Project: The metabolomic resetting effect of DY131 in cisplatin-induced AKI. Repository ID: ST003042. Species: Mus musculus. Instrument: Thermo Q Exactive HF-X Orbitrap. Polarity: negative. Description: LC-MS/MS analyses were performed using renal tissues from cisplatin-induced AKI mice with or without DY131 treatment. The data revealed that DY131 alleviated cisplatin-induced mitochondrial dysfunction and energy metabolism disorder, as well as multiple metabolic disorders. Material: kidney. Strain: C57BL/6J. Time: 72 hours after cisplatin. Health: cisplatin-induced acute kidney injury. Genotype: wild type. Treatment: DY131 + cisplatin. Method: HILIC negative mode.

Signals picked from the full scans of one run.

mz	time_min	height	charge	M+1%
214.107	2.29	3.1e4	-	-
814.559	2.31	9.0e4	-	-
306.065	2.31	4.3e4	-	-
258.025	2.31	2.9e4	-	-
278.052	2.32	1.6e5	-	-
158.060	2.32	4.2e4	-	-
218.067	2.32	3.4e4	-	-
83.024	2.34	1.6e5	-	-
802.596	2.34	1.5e5	1	55
741.527	2.34	1.1e5	-	-
135.044	2.34	8.3e4	-	-
725.529	2.34	5.6e4	-	-
261.007	2.35	1.9e5	-	-
96.008	2.35	1.4e5	-	-
130.013	2.35	1.3e5	-	-
279.035	2.35	5.8e4	-	-
280.236	2.35	5.1e4	-	-
85.003	2.37	1.8e5	-	-
191.978	2.37	1.2e5	-	-
138.969	2.38	8.2e4	-	-
149.968	2.38	7.5e4	-	-
275.052	2.38	7.3e4	-	-
265.056	2.38	5.9e4	-	-
804.611	2.40	8.7e4	1	54
476.278	2.40	5.4e4	-	-
147.029	2.41	2.7e5	-	-
164.001	2.41	2.1e5	-	-
127.002	2.41	6.6e4	-	-
92.024	2.43	6.1e4	-	-
930.570	2.43	4.4e4	-	-
359.186	2.43	3.7e4	-	-
72.008	2.43	2.8e4	-	-
472.852	2.44	1.2e5	-	-
324.077	2.44	5.8e4	-	-
742.538	2.46	1.9e5	1	43
790.562	2.46	1.4e5	1	51
283.083	2.46	4.9e4	-	-
364.052	2.46	4.7e4	-	-
94.029	2.46	4.7e4	-	-
258.117	2.46	3.8e4	-	-
78.918	2.46	3.0e4	-	-
253.031	2.47	6.9e4	-	-
470.854	2.49	1.5e5	-	-
97.039	2.49	9.6e4	-	-
474.850	2.49	5.4e4	-	-
136.942	2.50	1.4e5	-	-
182.012	2.50	1.2e5	-	-
726.544	2.50	3.2e4	-	-
714.506	2.52	1.7e5	1	43
226.012	2.52	1.6e5	-	-
256.191	2.52	8.5e4	-	-
468.859	2.52	8.4e4	-	-
156.000	2.52	6.6e4	-	-
511.303	2.52	6.5e4	-	-
103.980	2.52	5.2e4	-	-
248.080	2.52	5.1e4	-	-
468.103	2.52	3.9e4	-	-
358.242	2.52	3.7e4	-	-
213.016	2.52	3.6e4	-	-
156.990	2.53	1.4e5	-	-
254.015	2.53	8.7e4	-	-
178.050	2.53	7.7e4	-	-
330.047	2.53	7.0e4	-	-
302.035	2.55	5.5e4	-	-
228.992	2.55	4.1e4	-	-
254.175	2.55	3.6e4	-	-
84.008	2.56	1.2e5	-	-
716.521	2.56	6.0e4	-	-
124.039	2.56	5.7e4	-	-
483.272	2.58	1.8e5	-	-
179.037	2.58	9.2e4	-	-
251.078	2.58	8.3e4	-	-
312.171	2.58	5.4e4	-	-
85.028	2.59	2.7e5	-	-
226.996	2.59	1.6e5	-	-
202.090	2.59	1.5e5	-	-
189.052	2.59	1.0e5	-	-
236.105	2.59	5.3e4	-	-
765.503	2.61	2.4e5	-	-
131.994	2.61	1.6e5	-	-
299.098	2.61	1.3e5	-	-
419.064	2.61	5.8e4	-	-
437.073	2.62	2.1e5	1	16
234.061	2.62	1.2e5	-	-
157.990	2.62	8.1e4	-	-
936.574	2.64	8.6e4	1	83
436.077	2.64	5.5e4	-	-
323.088	2.65	1.4e5	-	-
226.144	2.65	1.1e5	-	-
737.477	2.65	9.1e4	-	-
139.937	2.65	7.3e4	-	-
214.108	2.65	5.5e4	-	-
783.517	2.67	2.4e5	1	54
112.050	2.67	2.3e5	-	-
91.029	2.67	6.9e4	-	-
872.583	2.68	2.4e5	-	-
116.034	2.68	9.9e4	-	-
218.006	2.68	5.7e4	-	-
81.952	2.68	4.6e4	-	-
267.108	2.70	1.4e5	-	-
93.033	2.70	1.2e5	-	-
271.076	2.70	6.9e4	-	-
228.160	2.71	1.7e5	-	-
169.007	2.71	8.2e4	-	-
172.024	2.71	7.0e4	-	-
161.045	2.73	1.1e5	-	-
250.144	2.73	7.2e4	-	-
224.128	2.73	6.6e4	-	-
776.557	2.74	2.4e5	-	-
187.087	2.74	2.3e5	-	-
309.170	2.74	2.2e5	-	-
138.969	2.74	6.1e4	-	-
154.036	2.76	9.0e4	-	-
143.107	2.76	8.7e4	-	-
476.278	2.76	5.5e4	-	-
236.105	2.76	4.7e4	-	-
245.093	2.79	2.1e5	-	-
254.139	2.79	4.4e4	-	-
726.543	2.80	2.0e5	-	-
822.565	2.80	1.9e5	1	71
222.113	2.80	9.8e4	-	-
481.257	2.80	9.5e4	-	-
256.236	2.80	6.4e4	-	-
308.186	2.80	5.3e4	-	-
310.174	2.80	4.3e4	-	-
85.003	2.82	1.6e5	-	-
300.920	2.82	1.4e5	-	-
302.917	2.82	1.2e5	-	-
479.277	2.82	1.0e5	-	-
470.103	2.82	6.0e4	-	-
698.510	2.83	2.7e5	1	40
760.493	2.83	2.2e5	-	-
752.523	2.83	1.6e5	-	-
114.018	2.86	1.9e5	-	-
191.978	2.88	1.7e5	-	-
702.542	2.88	1.3e5	-	-
115.039	2.89	2.1e5	-	-
1010.608	2.89	1.8e5	1	70
1008.590	2.89	1.3e5	-	-
747.477	2.89	1.2e5	-	-
347.072	2.91	2.6e5	-	-
128.034	2.91	2.3e5	-	-
378.117	2.91	1.3e5	-	-
735.478	2.91	1.2e5	-	-
783.517	2.91	1.2e5	-	-
469.099	2.92	2.5e5	-	-
333.093	2.92	2.2e5	-	-
420.053	2.92	1.7e5	-	-
394.037	2.92	1.4e5	-	-
164.034	2.94	2.5e5	-	-
289.067	2.94	2.2e5	-	-
401.050	2.94	1.4e5	-	-
81.021	2.94	1.0e5	-	-
355.088	2.95	1.4e5	-	-
157.122	2.95	1.3e5	-	-
75.008	2.95	9.9e4	-	-
198.113	2.97	1.5e5	-	-
130.086	3.00	1.0e5	-	-
450.205	3.01	1.9e5	-	-
768.531	3.03	2.4e5	-	-
794.546	3.03	1.3e5	-	-
96.969	3.04	1.8e5	-	-
840.530	3.04	1.5e5	-	-
78.958	3.04	1.3e5	-	-
327.181	3.07	1.7e5	-	-
329.085	3.09	2.5e5	-	-
107.035	3.09	1.3e5	-	-
246.928	3.09	1.3e5	-	-
266.089	3.10	2.3e5	-	-
233.005	3.10	1.9e5	-	-
96.921	3.12	2.2e5	-	-
259.022	3.13	2.4e5	-	-
131.034	3.13	1.7e5	-	-
245.092	3.13	1.5e5	-	-
128.891	3.14	2.8e5	-	-
183.005	3.14	8.2e4	-	-
197.092	3.16	2.1e5	-	-
161.071	3.16	1.0e5	-	-
385.222	3.17	2.0e5	-	-
123.948	3.17	1.6e5	-	-
89.968	3.19	2.2e5	-	-
321.094	3.19	2.2e5	-	-
72.942	3.19	1.3e5	-	-
125.945	3.19	1.3e5	-	-
359.186	3.19	9.3e4	-	-
462.989	3.19	5.9e4	-	-
132.867	3.21	1.8e5	-	-
145.991	3.21	1.1e5	-	-
845.631	3.22	1.9e5	-	-
249.124	3.22	1.5e5	-	-
189.003	3.22	4.0e4	-	-
103.002	3.24	2.2e5	-	-
149.044	3.24	2.2e5	-	-
172.020	3.24	1.7e5	-	-
168.913	3.24	1.2e5	-	-
145.013	3.24	9.3e4	-	-
133.013	3.24	9.0e4	-	-
207.024	3.24	5.9e4	-	-
597.304	3.24	5.0e4	-	-
820.619	3.24	4.6e4	-	-
